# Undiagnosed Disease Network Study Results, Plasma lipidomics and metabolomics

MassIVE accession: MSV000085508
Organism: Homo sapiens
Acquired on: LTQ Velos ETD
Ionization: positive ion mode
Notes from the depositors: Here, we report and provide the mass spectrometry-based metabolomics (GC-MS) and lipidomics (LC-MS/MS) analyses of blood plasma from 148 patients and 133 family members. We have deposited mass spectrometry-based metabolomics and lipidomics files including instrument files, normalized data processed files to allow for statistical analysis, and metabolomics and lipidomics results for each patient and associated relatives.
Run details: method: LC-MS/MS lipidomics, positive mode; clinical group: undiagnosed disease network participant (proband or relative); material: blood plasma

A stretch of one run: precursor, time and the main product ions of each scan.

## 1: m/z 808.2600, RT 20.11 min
# mass,intensity
237.0795,1.00
239.0761,0.66
238.0802,0.48
240.0773,0.14
184.0735,0.11
313.0954,0.06
241.0724,0.05
311.0986,0.04
223.0638,0.04
312.0984,0.03
163.0610,0.03
225.0600,0.02
314.0973,0.02
207.0697,0.01

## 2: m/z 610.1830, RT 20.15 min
# mass,intensity
355.0704,1.00
221.0846,0.31
285.0100,0.21
281.0515,0.20
400.9849,0.16
149.0450,0.16
299.0621,0.14
415.0373,0.11
266.9993,0.10
239.0954,0.10
418.9956,0.05
147.0658,0.04
344.9772,0.04
489.0566,0.03

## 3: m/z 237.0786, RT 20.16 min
# mass,intensity
104.0437,1.00
179.0812,0.56
73.0392,0.48
177.1987,0.43
190.8570,0.19
218.1906,0.14
207.0451,0.14
109.0226,0.13
179.9630,0.11
223.0114,0.05

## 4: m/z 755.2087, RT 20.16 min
# mass,intensity
184.0733,1.00
237.0794,0.95
311.0981,0.23
163.0606,0.20
221.0843,0.17
185.0768,0.15
149.0448,0.10
225.0429,0.10
281.0508,0.09
355.0706,0.07
299.0618,0.06
239.0956,0.06
341.0184,0.05
359.0288,0.05

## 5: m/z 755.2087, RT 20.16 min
# mass,intensity
237.0312,1.00
533.0441,0.31
311.0362,0.22
184.0197,0.14
613.4707,0.14
614.4474,0.09
206.9596,0.08
222.9917,0.03
185.0359,0.03
355.0473,0.02
163.1672,0.02
626.2271,0.02
695.3396,0.02
459.1423,0.02

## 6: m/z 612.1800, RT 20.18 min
# mass,intensity
357.0415,1.00
355.0485,0.62
356.0585,0.44
579.0226,0.08
221.0491,0.04
281.0705,0.04
373.0677,0.04
371.1111,0.03
283.0144,0.03
222.0899,0.02
282.1201,0.02
223.0364,0.02
267.0208,0.02
372.0782,0.02

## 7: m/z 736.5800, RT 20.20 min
# mass,intensity
183.9696,1.00
184.9580,0.26
185.9648,0.10

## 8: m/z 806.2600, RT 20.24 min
# mass,intensity
237.0794,1.00
238.0798,0.26
239.0759,0.25
311.0977,0.06
313.0956,0.03
184.0728,0.03
223.0641,0.03
312.1004,0.02
163.0602,0.02
207.0687,0.02

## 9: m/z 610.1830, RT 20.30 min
# mass,intensity
355.0703,1.00
221.0845,0.30
285.0099,0.20
281.0514,0.20
149.0449,0.14
400.9846,0.14
299.0620,0.13
415.0372,0.11
266.9992,0.10
239.0953,0.10
147.0658,0.04
418.9953,0.04
344.9774,0.03
489.0569,0.03

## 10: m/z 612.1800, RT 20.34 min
# mass,intensity
357.0677,1.00
355.0701,0.64
356.0703,0.41
221.0845,0.35
149.0449,0.22
402.9821,0.18
285.0095,0.18
281.0511,0.17
283.0484,0.14
287.0064,0.14
417.0346,0.13
223.0810,0.13
239.0947,0.13
299.0619,0.12

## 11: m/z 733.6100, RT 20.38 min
# mass,intensity
184.0732,1.00
185.0768,0.25
186.0776,0.11
125.0000,0.02

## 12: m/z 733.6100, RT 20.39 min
# mass,intensity
184.0080,1.00
185.0241,0.30
715.5146,0.17
186.0079,0.12
587.5718,0.01
609.5001,0.01
716.3458,0.01

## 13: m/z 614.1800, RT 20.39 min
# mass,intensity
357.0166,1.00
359.1079,0.72
358.0501,0.47
356.0660,0.26
355.0400,0.18
581.1688,0.08
597.3504,0.08
269.1190,0.04
373.1613,0.04
221.0493,0.04
283.0019,0.03
284.2736,0.03
596.6610,0.03
282.1138,0.03

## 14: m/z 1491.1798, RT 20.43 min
# mass,intensity
943.5129,1.00
760.4908,0.97
731.4806,0.57
774.4803,0.09
713.5071,0.03
745.6146,0.03
863.6144,0.02
761.4473,0.01
944.3746,0.01
1432.0616,0.01
914.6371,0.01

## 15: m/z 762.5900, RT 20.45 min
# mass,intensity
183.9596,1.00
184.9689,0.28
185.9698,0.11
498.3823,0.01
505.3896,0.01

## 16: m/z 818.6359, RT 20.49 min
# mass,intensity
760.5775,1.00
184.1412,0.22
759.5604,0.17
677.4685,0.06
758.8595,0.04
633.3022,0.03
552.4309,0.03
635.4829,0.02
761.6397,0.02
505.3306,0.02
690.4448,0.02
506.3763,0.02
782.5641,0.01
801.2681,0.01

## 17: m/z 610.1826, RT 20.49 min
# mass,intensity
355.0700,1.00
221.0844,0.33
285.0098,0.28
281.0512,0.23
149.0448,0.17
400.9846,0.17
299.0618,0.15
266.9991,0.13
239.0950,0.09
415.0366,0.09
147.0658,0.05
418.9947,0.05
344.9760,0.03
326.9663,0.03

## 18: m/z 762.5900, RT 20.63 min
# mass,intensity
184.0733,1.00
185.0770,0.24
186.0777,0.11
124.9997,0.04

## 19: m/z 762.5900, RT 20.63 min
# mass,intensity
184.0335,1.00
185.0251,0.28
186.0494,0.13
378.2405,0.12
385.3027,0.05
744.4410,0.02
497.3616,0.01

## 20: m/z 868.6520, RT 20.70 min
# mass,intensity
810.5540,1.00
809.6640,0.12
808.8265,0.04
848.6272,0.02
683.5176,0.02
527.3627,0.01
832.5470,0.01
833.5413,0.01

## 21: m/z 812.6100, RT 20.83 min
# mass,intensity
183.9910,1.00
752.4220,0.63
751.4325,0.16
628.4141,0.10
753.4292,0.07
184.9955,0.07
627.4596,0.04
185.9885,0.03
626.3971,0.02
629.5911,0.02

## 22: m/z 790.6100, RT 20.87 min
# mass,intensity
184.0735,1.00
185.0770,0.40
186.0778,0.39
187.0812,0.08
124.9998,0.04
127.0042,0.01

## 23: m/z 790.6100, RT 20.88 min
# mass,intensity
183.9703,1.00
184.9716,0.43
185.9875,0.39
186.9905,0.09
747.4152,0.05
649.2736,0.04
525.3256,0.02
503.3573,0.01
731.5670,0.01
527.4197,0.01

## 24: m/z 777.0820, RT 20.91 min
# mass,intensity
184.0734,1.00
185.0771,0.25
237.0796,0.12
186.0783,0.08
387.2902,0.08
238.0799,0.07
239.0782,0.05
124.9995,0.03
282.0513,0.03
390.2786,0.02
163.0596,0.02
222.0828,0.02
532.9479,0.02
551.9712,0.02

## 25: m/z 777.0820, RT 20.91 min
# mass,intensity
390.2740,1.00
184.1299,0.35
387.2997,0.23
237.0224,0.20
238.0994,0.17
758.5383,0.14
391.2695,0.12
652.5778,0.11
185.1224,0.09
239.0452,0.09
759.6598,0.09
506.1375,0.08
416.3616,0.07
388.3436,0.05

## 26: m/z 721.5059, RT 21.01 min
# mass,intensity
183.9723,1.00
280.2464,0.95
703.3772,0.63
597.4980,0.51
663.4854,0.40
580.5940,0.39
281.2424,0.30
596.4804,0.29
704.5161,0.27
661.4848,0.26
712.4962,0.19
682.5267,0.15
422.3783,0.14
677.8391,0.14

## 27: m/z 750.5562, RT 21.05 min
# mass,intensity
184.0735,1.00
146.9820,0.58
185.0770,0.25
626.5209,0.20
387.2903,0.16
604.5384,0.15
361.2730,0.10
625.5179,0.07
186.0778,0.07
551.3295,0.06
131.0855,0.03
603.5399,0.03
364.2624,0.03
390.2782,0.03

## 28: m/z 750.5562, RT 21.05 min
# mass,intensity
626.5368,1.00
625.5172,0.90
364.2377,0.26
390.2580,0.25
184.0256,0.21
663.5204,0.14
732.4756,0.13
387.2100,0.09
361.3257,0.08
707.5626,0.07
185.0416,0.06
392.3096,0.05
706.4625,0.04
609.5758,0.04

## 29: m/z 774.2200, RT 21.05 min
# mass,intensity
184.0449,1.00
237.0357,0.69
503.0933,0.21
731.4827,0.14
429.0071,0.14
311.0288,0.08
649.4875,0.07
741.0636,0.07
280.9803,0.06
725.2060,0.05
207.0253,0.05
355.0919,0.04
633.4645,0.04
756.7188,0.04

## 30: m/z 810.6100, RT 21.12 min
# mass,intensity
750.5016,1.00
184.0230,0.98
751.5121,0.44
626.5273,0.21
749.6096,0.12
792.6370,0.12
627.5580,0.09
185.0194,0.05
791.6233,0.05
625.5134,0.04
630.7404,0.03
506.4315,0.01
524.4508,0.01

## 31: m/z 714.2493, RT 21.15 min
# mass,intensity
236.9910,1.00
311.0143,0.14
371.0175,0.11
354.9881,0.07
384.9672,0.06
445.0742,0.05
206.9564,0.05
459.1288,0.05
533.1454,0.03
429.0809,0.03
222.9587,0.03
378.1896,0.03
607.1501,0.02
221.0395,0.02

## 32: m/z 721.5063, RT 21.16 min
# mass,intensity
184.0735,1.00
185.0770,0.29
186.0779,0.15
124.9998,0.02

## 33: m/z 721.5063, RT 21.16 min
# mass,intensity
183.9845,1.00
185.0146,0.24
186.0544,0.17
480.3173,0.04
597.5214,0.04
479.2982,0.03
481.2435,0.02
703.1946,0.02
661.5226,0.02
280.2279,0.02
596.4272,0.02
478.3303,0.01
663.4101,0.01
292.2107,0.01

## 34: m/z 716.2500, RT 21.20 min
# mass,intensity
237.0796,1.00
239.0759,0.34
238.0800,0.30
311.0982,0.05
313.0951,0.03
221.0846,0.03
312.0994,0.02
163.0601,0.02
338.2762,0.01

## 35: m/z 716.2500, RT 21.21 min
# mass,intensity
237.0219,1.00
239.0387,0.36
238.0456,0.35
378.1805,0.11
311.1031,0.11
373.0273,0.10
313.0188,0.10
206.9622,0.08
379.1494,0.07
575.5435,0.06
447.1127,0.06
387.0933,0.05
357.0268,0.05
312.0654,0.05

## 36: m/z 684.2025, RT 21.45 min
# mass,intensity
341.0183,1.00
359.0293,0.72
355.0709,0.70
221.0849,0.47
429.0894,0.43
149.0452,0.29
225.0434,0.27
281.0518,0.19
285.0103,0.19
400.9854,0.17
239.0955,0.15
299.0624,0.13
207.0328,0.09
475.0041,0.09

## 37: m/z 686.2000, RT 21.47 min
# mass,intensity
341.0179,1.00
343.0157,0.99
361.0264,0.84
359.0289,0.81
221.0846,0.75
357.0677,0.73
355.0704,0.69
149.0450,0.67
342.0186,0.67
431.0872,0.66
225.0432,0.51
360.0295,0.45
356.0707,0.41
429.0884,0.30

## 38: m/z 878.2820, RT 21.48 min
# mass,intensity
829.1771,1.00
237.0581,0.24
828.2850,0.15
607.0975,0.08
311.0597,0.04
533.0742,0.03
355.1328,0.02
385.2136,0.02
207.0474,0.01
459.1698,0.01
429.0801,0.01
445.0938,0.01
371.0753,0.01

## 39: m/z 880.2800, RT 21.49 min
# mass,intensity
237.0796,1.00
238.0801,0.26
239.0761,0.23
311.0984,0.06
163.0605,0.05
223.0639,0.04
313.0953,0.02
207.0694,0.02
312.0985,0.02
225.0443,0.02
149.0450,0.01
281.0512,0.01
181.0713,0.01

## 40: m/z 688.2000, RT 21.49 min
# mass,intensity
343.0157,1.00
361.0262,0.74
357.0680,0.58
149.0450,0.46
221.0846,0.42
344.0163,0.40
223.0808,0.37
345.0138,0.34
362.0266,0.34
342.0184,0.32
341.0174,0.30
360.0296,0.29
363.0244,0.29
225.0434,0.27

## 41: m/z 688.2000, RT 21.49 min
# mass,intensity
430.9974,1.00
432.9842,0.83
432.0044,0.52
430.0247,0.26
356.9911,0.23
342.9124,0.17
429.0589,0.13
358.9939,0.11
357.9908,0.10
344.9135,0.09
356.0175,0.08
343.9158,0.06
354.9640,0.06
341.9409,0.05

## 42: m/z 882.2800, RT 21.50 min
# mass,intensity
237.0796,1.00
239.0761,0.51
238.0802,0.42
240.0773,0.10
163.0604,0.05
313.0958,0.04
311.0978,0.04
223.0645,0.04
312.0996,0.03
241.0727,0.03
225.0575,0.02
207.0686,0.02
165.0572,0.01
149.0448,0.01

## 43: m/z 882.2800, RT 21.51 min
# mass,intensity
833.1913,1.00
832.5741,0.30
237.0789,0.13
239.0329,0.07
238.0454,0.06
609.1583,0.04
831.1307,0.03
611.1919,0.02
240.0552,0.02
610.1884,0.02
313.1823,0.02
311.1048,0.01

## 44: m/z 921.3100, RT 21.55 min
# mass,intensity
835.5941,1.00
836.6543,0.61
861.4922,0.54
860.4583,0.40
903.8205,0.25
834.5628,0.25
490.3497,0.22
529.6091,0.16
858.5365,0.13
889.7502,0.12
797.6785,0.10
828.6199,0.09
792.6877,0.09
670.6696,0.09

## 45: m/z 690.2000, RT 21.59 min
# mass,intensity
345.0128,1.00
343.0153,0.80
363.0240,0.79
361.0275,0.70
344.0159,0.61
359.0660,0.58
223.0811,0.53
357.0688,0.50
362.0267,0.47
358.0697,0.41
151.0415,0.40
149.0448,0.37
227.0405,0.33
221.0844,0.31

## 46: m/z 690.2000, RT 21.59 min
# mass,intensity
433.0067,1.00
432.0089,0.57
434.0369,0.49
435.0036,0.44
431.0623,0.44
359.0981,0.22
358.0081,0.15
342.9960,0.15
344.9512,0.14
357.0721,0.12
344.0035,0.10
360.0826,0.08
430.1071,0.08
361.0029,0.07

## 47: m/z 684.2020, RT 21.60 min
# mass,intensity
341.0180,1.00
359.0289,0.74
355.0704,0.72
221.0846,0.48
429.0890,0.42
225.0432,0.29
149.0450,0.29
281.0513,0.18
400.9849,0.18
285.0100,0.17
239.0952,0.15
299.0619,0.13
266.9992,0.09
207.0323,0.09

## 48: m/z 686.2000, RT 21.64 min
# mass,intensity
343.0157,1.00
341.0180,0.94
357.0674,0.75
361.0266,0.75
221.0845,0.75
359.0283,0.71
355.0708,0.58
225.0429,0.54
149.0450,0.53
342.0186,0.50
431.0863,0.47
360.0295,0.36
356.0697,0.36
222.0846,0.22

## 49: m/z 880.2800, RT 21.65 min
# mass,intensity
237.0794,1.00
238.0799,0.24
239.0760,0.20
311.0980,0.05
163.0604,0.04
223.0634,0.04
313.0963,0.03
207.0678,0.02
312.1003,0.02
281.0514,0.01
221.0853,0.01
181.0704,0.01
225.0440,0.01

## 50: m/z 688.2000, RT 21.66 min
# mass,intensity
343.0154,1.00
361.0262,0.69
357.0675,0.50
149.0450,0.45
221.0844,0.41
223.0816,0.38
345.0124,0.36
431.0868,0.34
363.0240,0.33
344.0153,0.32
341.0182,0.32
342.0160,0.26
359.0304,0.25
358.0670,0.25

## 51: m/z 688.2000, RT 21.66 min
# mass,intensity
431.0494,1.00
433.0166,0.78
432.0599,0.55
357.0291,0.26
430.1068,0.23
343.1203,0.20
429.0801,0.17
359.0716,0.15
358.0365,0.11
344.9873,0.08
356.0034,0.06
355.0640,0.06
340.9863,0.05
344.0970,0.05

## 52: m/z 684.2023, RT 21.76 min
# mass,intensity
341.0179,1.00
359.0288,0.75
355.0703,0.71
221.0845,0.47
429.0887,0.43
149.0449,0.31
225.0431,0.27
281.0514,0.19
285.0099,0.18
400.9846,0.17
239.0951,0.15
299.0616,0.13
266.9991,0.09
147.0656,0.09

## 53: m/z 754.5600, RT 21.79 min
# mass,intensity
393.2062,1.00
392.2363,0.67
394.1953,0.54
362.1923,0.27
736.4600,0.27
363.1960,0.17
361.1965,0.16
735.4322,0.04
295.2401,0.03
613.5175,0.03
294.2681,0.02

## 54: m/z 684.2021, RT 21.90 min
# mass,intensity
341.0178,1.00
359.0288,0.73
355.0702,0.71
221.0845,0.49
429.0888,0.42
149.0449,0.31
225.0430,0.29
281.0514,0.20
285.0099,0.18
400.9845,0.16
239.0951,0.15
299.0617,0.14
266.9989,0.09
207.0325,0.09

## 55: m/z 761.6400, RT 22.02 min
# mass,intensity
184.0408,1.00
185.0181,0.35
743.6104,0.22
186.0182,0.14
742.7763,0.03

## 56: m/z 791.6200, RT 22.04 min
# mass,intensity
184.0734,1.00
185.0770,0.31
186.0778,0.19
124.9998,0.04
187.0811,0.02

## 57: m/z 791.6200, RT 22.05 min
# mass,intensity
184.0007,1.00
185.0278,0.30
186.0144,0.16
761.9421,0.07
732.6268,0.04
781.8353,0.04
782.6518,0.03
576.6017,0.02
502.9344,0.02
187.0012,0.02
762.5826,0.02
504.1059,0.01
525.3950,0.01

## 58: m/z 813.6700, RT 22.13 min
# mass,intensity
184.0305,1.00
185.0110,0.22
753.4811,0.18
795.6461,0.16
794.6143,0.15
754.4891,0.05
186.0304,0.04
629.5276,0.03
752.4428,0.02

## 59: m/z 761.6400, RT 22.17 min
# mass,intensity
184.0223,1.00
185.0109,0.30
743.6063,0.19
186.0147,0.14
742.6045,0.04
637.6230,0.02

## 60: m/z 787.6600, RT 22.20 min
# mass,intensity
184.0424,1.00
185.0547,0.24
769.6378,0.21
186.1480,0.08
768.6372,0.04
